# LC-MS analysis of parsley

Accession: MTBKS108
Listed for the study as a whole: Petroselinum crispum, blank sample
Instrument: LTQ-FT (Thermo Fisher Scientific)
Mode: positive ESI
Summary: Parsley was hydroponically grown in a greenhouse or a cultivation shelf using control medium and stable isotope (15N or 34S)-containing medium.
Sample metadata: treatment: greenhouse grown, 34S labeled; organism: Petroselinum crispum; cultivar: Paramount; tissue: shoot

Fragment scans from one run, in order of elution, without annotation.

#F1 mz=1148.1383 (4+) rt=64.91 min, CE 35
[761.610:6],
[770.476:19],
[812.862:5],
[818.207:8],
[827.055:20],
[828.021:7],
[876.545:50],
[905.236:12],
[911.795:5],
[925.883:34],
[926.486:14],
[953.058:6],
[961.419:49],
[962.045:41],
[1251.557:5],
[1334.431:78],
[1335.342:100],
[1369.658:13],
[1370.317:27],
[1371.050:28],
[1419.541:29],
[1420.472:41],
[1468.780:8],
[1469.553:28],
[1470.413:9],
[1525.641:8],
[1526.321:10],
[1609.523:6]

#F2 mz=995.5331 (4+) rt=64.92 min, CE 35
[772.036:8],
[773.059:12],
[874.979:16],
[905.953:8],
[909.922:9],
[910.628:15],
[915.503:14],
[931.121:9],
[938.807:39],
[975.468:11],
[976.417:18],
[1037.385:8],
[1038.167:11],
[1069.228:13],
[1070.876:100],
[1071.807:26],
[1081.985:17],
[1082.707:25],
[1119.254:8],
[1131.930:12],
[1158.384:27],
[1203.714:8],
[1207.133:9],
[1216.219:8],
[1217.434:26],
[1218.169:8],
[1357.899:9],
[1372.903:7]

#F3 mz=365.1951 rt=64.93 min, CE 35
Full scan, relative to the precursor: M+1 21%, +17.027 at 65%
[135.048:3],
[165.814:2],
[184.088:2],
[203.118:9],
[224.814:2],
[231.059:4],
[233.161:3],
[259.118:2],
[263.059:3],
[274.270:3],
[277.011:4],
[279.207:2],
[280.344:2],
[293.271:6],
[294.183:3],
[303.299:4],
[305.317:5],
[306.289:4],
[307.159:10],
[319.014:7],
[321.207:3],
[329.137:4],
[345.306:2],
[347.148:100],
[347.928:5],
[348.786:6],
[350.131:5]

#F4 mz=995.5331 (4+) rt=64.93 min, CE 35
[281.350:24],
[724.870:27],
[767.066:18],
[774.354:21],
[802.850:23],
[833.441:45],
[909.607:62],
[913.844:46],
[915.673:18],
[938.253:21],
[954.632:18],
[975.537:64],
[977.077:28],
[1037.582:21],
[1040.905:27],
[1070.298:18],
[1080.622:100],
[1115.761:25],
[1117.548:44],
[1130.332:27],
[1131.738:23],
[1166.683:23],
[1216.173:23],
[1240.425:23],
[1308.551:20],
[1370.573:29],
[1529.634:30],
[1668.844:25]

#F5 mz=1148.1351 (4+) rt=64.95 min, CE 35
[770.633:24],
[820.093:6],
[826.836:20],
[827.473:13],
[867.648:10],
[869.515:6],
[876.317:26],
[877.141:18],
[905.197:9],
[912.281:7],
[917.342:5],
[926.050:58],
[961.680:100],
[962.727:6],
[1045.549:5],
[1334.431:74],
[1335.155:100],
[1336.001:19],
[1369.837:20],
[1370.580:42],
[1371.293:9],
[1419.513:41],
[1420.238:27],
[1420.962:11],
[1468.887:15],
[1469.875:31],
[1525.926:26],
[1610.161:6]

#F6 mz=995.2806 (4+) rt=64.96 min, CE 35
[579.446:13],
[724.731:11],
[786.086:7],
[833.272:10],
[839.182:6],
[862.473:7],
[872.574:7],
[895.922:12],
[905.046:8],
[908.880:27],
[909.816:21],
[910.453:13],
[937.331:13],
[975.405:8],
[1007.342:8],
[1021.684:11],
[1081.455:100],
[1082.229:9],
[1130.618:26],
[1139.898:12],
[1140.622:9],
[1198.705:15],
[1214.579:7],
[1215.655:23],
[1216.536:24],
[1238.401:9],
[1349.783:9],
[1468.358:6]

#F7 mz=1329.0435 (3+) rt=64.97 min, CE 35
[626.129:9],
[770.964:7],
[773.207:19],
[1038.238:16],
[1119.438:10],
[1120.204:11],
[1203.443:12],
[1268.427:9],
[1357.236:20],
[1358.042:86],
[1358.968:43],
[1371.755:14],
[1372.654:8],
[1406.735:9],
[1407.519:34],
[1408.312:28],
[1463.394:27],
[1464.120:80],
[1464.757:34],
[1465.465:22],
[1477.653:16],
[1478.447:8],
[1605.130:61],
[1605.846:73],
[1606.595:100],
[1619.465:26],
[1620.327:10],
[1736.544:8]

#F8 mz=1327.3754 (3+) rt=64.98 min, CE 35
[771.001:18],
[1036.370:13],
[1118.791:11],
[1139.596:9],
[1356.395:47],
[1357.278:35],
[1357.952:17],
[1369.648:27],
[1370.337:71],
[1371.325:31],
[1405.834:30],
[1406.721:44],
[1419.908:21],
[1462.352:37],
[1463.081:63],
[1464.017:10],
[1475.710:33],
[1476.530:40],
[1477.506:30],
[1512.133:11],
[1604.058:100],
[1604.803:41],
[1605.412:27],
[1617.165:23],
[1618.026:93],
[1618.832:25],
[1619.602:10],
[1678.147:10]

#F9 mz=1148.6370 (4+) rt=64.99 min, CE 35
[686.505:3],
[687.275:3],
[770.375:9],
[819.855:5],
[826.988:15],
[862.716:4],
[867.781:3],
[869.780:4],
[876.480:25],
[905.148:6],
[911.760:5],
[917.235:4],
[926.094:33],
[926.914:3],
[952.889:2],
[961.565:56],
[1121.669:3],
[1334.585:100],
[1335.479:13],
[1357.927:6],
[1369.709:19],
[1370.509:29],
[1419.355:15],
[1420.003:21],
[1469.051:16],
[1525.804:13],
[1526.823:2],
[1673.299:4]

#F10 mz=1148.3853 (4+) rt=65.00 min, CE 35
[590.307:4],
[622.637:6],
[713.857:8],
[770.583:16],
[827.066:19],
[867.846:8],
[869.571:6],
[876.615:36],
[896.966:5],
[905.069:5],
[916.879:4],
[925.964:36],
[926.579:10],
[952.675:4],
[961.588:53],
[967.433:5],
[1194.761:4],
[1334.465:100],
[1335.757:5],
[1369.861:42],
[1419.269:46],
[1419.882:8],
[1468.761:19],
[1469.370:7],
[1525.233:9],
[1525.868:6],
[1581.916:5],
[1673.536:6]

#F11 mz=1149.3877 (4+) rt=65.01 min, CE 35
[687.522:10],
[770.535:19],
[826.755:18],
[827.466:24],
[862.751:8],
[867.854:8],
[869.735:8],
[876.646:44],
[877.547:15],
[912.000:11],
[925.953:33],
[926.623:38],
[939.600:7],
[961.660:100],
[962.609:29],
[1335.076:80],
[1335.777:99],
[1336.403:44],
[1358.184:10],
[1371.133:78],
[1372.117:8],
[1420.177:40],
[1421.043:56],
[1469.621:14],
[1470.505:40],
[1526.125:7],
[1526.947:21],
[1583.022:9]

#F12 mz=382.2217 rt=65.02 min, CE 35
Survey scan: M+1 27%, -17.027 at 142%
[178.044:3],
[206.064:2],
[209.251:3],
[222.052:2],
[230.970:3],
[253.870:11],
[255.318:4],
[264.137:3],
[269.028:3],
[274.033:3],
[280.181:2],
[282.023:2],
[290.332:7],
[291.121:3],
[294.363:3],
[312.164:3],
[322.258:3],
[332.173:2],
[336.191:2],
[338.004:5],
[354.990:5],
[364.373:100],
[365.213:59],
[382.224:4]

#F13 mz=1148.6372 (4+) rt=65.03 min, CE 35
[713.797:6],
[770.309:12],
[770.951:4],
[818.032:5],
[820.056:7],
[826.846:11],
[827.535:6],
[868.006:4],
[869.757:4],
[876.545:31],
[904.712:4],
[912.085:12],
[926.026:45],
[927.028:5],
[961.375:47],
[962.102:22],
[1325.914:4],
[1334.488:100],
[1335.221:34],
[1369.965:41],
[1370.753:24],
[1419.344:35],
[1420.128:26],
[1468.978:18],
[1469.759:14],
[1525.590:15],
[1609.535:7],
[1673.518:5]

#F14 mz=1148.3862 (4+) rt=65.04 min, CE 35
[687.073:5],
[713.833:6],
[770.305:22],
[812.964:5],
[826.868:26],
[876.345:31],
[877.044:10],
[905.063:14],
[912.135:13],
[925.796:35],
[926.428:13],
[952.521:8],
[961.413:55],
[962.068:12],
[985.467:5],
[1251.266:5],
[1334.375:100],
[1335.537:10],
[1357.848:6],
[1369.966:46],
[1419.296:52],
[1419.936:16],
[1468.823:26],
[1525.637:5],
[1526.252:6],
[1582.013:13],
[1609.300:9],
[1673.401:5]

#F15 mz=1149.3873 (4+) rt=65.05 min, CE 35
[687.367:5],
[761.729:6],
[770.681:17],
[826.876:16],
[827.689:15],
[867.816:4],
[876.599:28],
[877.471:9],
[905.089:10],
[911.873:5],
[912.626:8],
[925.922:30],
[926.641:20],
[952.759:4],
[961.372:33],
[962.156:63],
[1138.523:4],
[1335.063:68],
[1335.911:100],
[1358.244:5],
[1370.658:26],
[1371.315:37],
[1420.541:40],
[1421.367:10],
[1470.229:34],
[1525.927:5],
[1527.067:20],
[1583.216:4]

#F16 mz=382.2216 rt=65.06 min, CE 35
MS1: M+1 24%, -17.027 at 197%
[112.883:4],
[125.094:6],
[166.790:7],
[195.951:4],
[200.031:5],
[235.863:5],
[241.194:16],
[242.118:5],
[268.021:4],
[291.215:6],
[296.268:7],
[307.297:6],
[309.984:13],
[319.202:4],
[320.920:7],
[322.171:8],
[324.258:21],
[336.164:11],
[338.000:5],
[339.273:6],
[341.189:10],
[347.184:5],
[354.388:10],
[363.379:26],
[364.345:100],
[365.148:95],
[368.305:13],
[372.884:4]

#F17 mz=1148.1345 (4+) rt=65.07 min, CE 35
[686.734:7],
[761.638:5],
[770.461:7],
[771.133:9],
[827.089:31],
[855.622:5],
[869.599:6],
[876.575:39],
[877.676:6],
[905.201:5],
[912.570:4],
[926.101:40],
[926.998:7],
[961.629:58],
[962.484:19],
[1334.618:46],
[1335.471:100],
[1357.661:5],
[1370.085:11],
[1370.917:40],
[1371.688:8],
[1419.571:12],
[1420.456:42],
[1469.606:24],
[1470.458:10],
[1526.124:9],
[1526.901:6],
[1610.073:10]

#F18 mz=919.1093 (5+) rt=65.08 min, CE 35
[622.353:27],
[686.505:82],
[687.320:45],
[714.033:24],
[756.547:33],
[761.731:47],
[770.603:34],
[817.949:38],
[826.822:43],
[850.741:27],
[856.610:21],
[867.347:31],
[876.669:30],
[889.891:25],
[890.682:22],
[926.200:39],
[938.218:52],
[939.198:48],
[947.109:29],
[961.385:100],
[962.183:50],
[980.239:33],
[995.474:42],
[1017.774:42],
[1159.498:24],
[1334.526:68],
[1335.166:29],
[1370.802:23]

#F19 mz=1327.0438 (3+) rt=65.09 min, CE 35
[771.117:18],
[1010.467:11],
[1036.095:21],
[1119.039:18],
[1240.459:13],
[1356.373:53],
[1357.214:80],
[1358.221:13],
[1369.832:30],
[1370.708:54],
[1371.508:17],
[1406.118:35],
[1406.991:27],
[1419.901:27],
[1462.458:68],
[1463.188:40],
[1463.884:20],
[1475.721:24],
[1476.460:40],
[1477.275:30],
[1477.943:10],
[1569.752:11],
[1604.093:94],
[1605.090:98],
[1617.050:20],
[1617.977:100],
[1618.879:25],
[1691.283:12]

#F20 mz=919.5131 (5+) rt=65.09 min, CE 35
[623.327:19],
[649.060:21],
[686.446:25],
[687.376:43],
[705.311:32],
[735.172:19],
[761.827:26],
[770.993:24],
[818.252:28],
[827.172:20],
[857.080:33],
[867.499:48],
[876.775:73],
[890.568:54],
[938.422:30],
[939.311:54],
[940.260:16],
[952.319:31],
[953.093:17],
[961.804:100],
[980.623:21],
[995.355:39],
[1044.115:17],
[1102.137:20],
[1137.816:33],
[1194.781:17],
[1334.441:24],
[1335.834:36]

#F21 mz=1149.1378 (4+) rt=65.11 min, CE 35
[713.771:6],
[770.289:11],
[771.115:7],
[820.074:6],
[827.038:23],
[827.973:5],
[867.708:4],
[876.605:43],
[877.629:4],
[905.048:6],
[912.171:8],
[925.872:25],
[926.572:20],
[953.163:7],
[961.576:74],
[962.641:14],
[1334.965:100],
[1335.841:67],
[1358.154:5],
[1370.115:15],
[1371.048:48],
[1419.659:18],
[1420.496:48],
[1469.126:9],
[1469.762:19],
[1470.380:13],
[1526.195:12],
[1527.114:9]

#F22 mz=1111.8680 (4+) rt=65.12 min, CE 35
[526.432:2],
[583.236:3],
[592.005:5],
[639.697:4],
[648.521:16],
[696.036:9],
[704.989:43],
[706.023:2],
[803.060:2],
[859.522:8],
[883.531:2],
[1013.255:12],
[1050.617:8],
[1051.269:4],
[1069.550:2],
[1295.598:5],
[1363.655:2],
[1364.396:8],
[1365.271:6],
[1408.488:8],
[1409.448:4],
[1413.591:3],
[1414.582:2],
[1510.225:2],
[1518.506:50],
[1519.358:100],
[1575.610:9]

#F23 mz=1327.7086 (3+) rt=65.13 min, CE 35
[771.039:13],
[1036.116:10],
[1037.270:8],
[1070.119:8],
[1118.930:8],
[1167.157:9],
[1202.754:9],
[1215.074:8],
[1356.572:30],
[1357.664:55],
[1369.533:9],
[1370.236:18],
[1370.957:34],
[1371.751:14],
[1406.009:14],
[1406.852:32],
[1419.506:15],
[1420.376:25],
[1462.536:45],
[1463.478:71],
[1476.376:35],
[1477.385:23],
[1604.126:63],
[1605.210:100],
[1617.653:35],
[1618.480:49],
[1619.242:27],
[1735.619:7]

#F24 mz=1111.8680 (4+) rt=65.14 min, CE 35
[592.159:2],
[648.530:17],
[696.056:4],
[704.803:18],
[705.495:15],
[706.606:2],
[738.017:4],
[859.327:3],
[1013.437:20],
[1051.072:4],
[1364.597:7],
[1365.348:6],
[1408.928:5],
[1409.766:4],
[1486.405:3],
[1519.109:35],
[1520.042:100],
[1576.516:6]

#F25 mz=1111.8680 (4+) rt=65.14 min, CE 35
[517.898:3],
[535.313:7],
[582.948:9],
[648.391:26],
[690.988:8],
[704.577:6],
[736.943:11],
[746.408:5],
[764.659:4],
[859.582:12],
[913.288:4],
[942.800:6],
[949.174:4],
[982.517:5],
[1012.558:3],
[1013.523:7],
[1067.130:4],
[1178.497:5],
[1235.152:4],
[1241.756:4],
[1295.950:5],
[1363.866:27],
[1408.750:14],
[1492.327:5],
[1518.247:100],
[1519.215:32],
[1520.908:4],
[1675.993:4]

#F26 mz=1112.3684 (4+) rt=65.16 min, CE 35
[591.040:2],
[591.923:7],
[639.230:8],
[648.317:15],
[691.173:4],
[695.929:7],
[704.927:44],
[705.704:3],
[809.917:2],
[859.457:6],
[988.751:2],
[1012.831:16],
[1013.686:3],
[1050.626:5],
[1069.652:3],
[1182.520:3],
[1364.031:15],
[1364.915:6],
[1408.667:7],
[1409.666:3],
[1413.468:3],
[1414.236:2],
[1518.554:100],
[1519.302:52],
[1520.168:4],
[1550.673:4],
[1574.910:4],
[1575.771:6]

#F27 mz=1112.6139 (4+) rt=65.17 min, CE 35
[591.929:3],
[634.682:2],
[647.942:2],
[648.558:10],
[696.216:4],
[704.992:29],
[705.698:2],
[859.735:3],
[1012.656:4],
[1013.307:10],
[1050.513:3],
[1364.580:9],
[1408.761:5],
[1409.902:2],
[1518.196:5],
[1519.231:100],
[1575.806:2]

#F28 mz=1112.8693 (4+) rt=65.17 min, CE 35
[591.734:3],
[592.343:3],
[639.478:3],
[648.283:16],
[649.043:5],
[691.273:3],
[695.874:4],
[696.829:2],
[705.047:43],
[705.992:4],
[859.358:3],
[860.125:3],
[1013.172:22],
[1013.884:2],
[1051.301:7],
[1364.487:9],
[1365.350:4],
[1408.715:5],
[1409.768:3],
[1413.833:3],
[1519.151:100],
[1519.915:50],
[1575.678:5],
[1576.412:4]

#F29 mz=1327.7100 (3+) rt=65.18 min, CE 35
[770.795:19],
[1036.061:10],
[1070.464:13],
[1119.708:10],
[1201.857:15],
[1202.756:17],
[1215.823:8],
[1265.968:9],
[1356.388:24],
[1357.160:58],
[1357.833:32],
[1369.465:13],
[1370.419:50],
[1371.020:22],
[1406.705:39],
[1419.931:31],
[1462.618:54],
[1463.634:100],
[1476.040:27],
[1477.039:51],
[1604.143:87],
[1604.870:98],
[1605.483:61],
[1617.630:32],
[1618.431:77],
[1619.187:42],
[1620.061:15],
[1735.458:10]

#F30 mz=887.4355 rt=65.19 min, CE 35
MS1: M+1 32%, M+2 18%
[602.376:7],
[636.401:14],
[707.400:9],
[725.353:100],
[749.291:3],
[833.528:4],
[851.505:3]
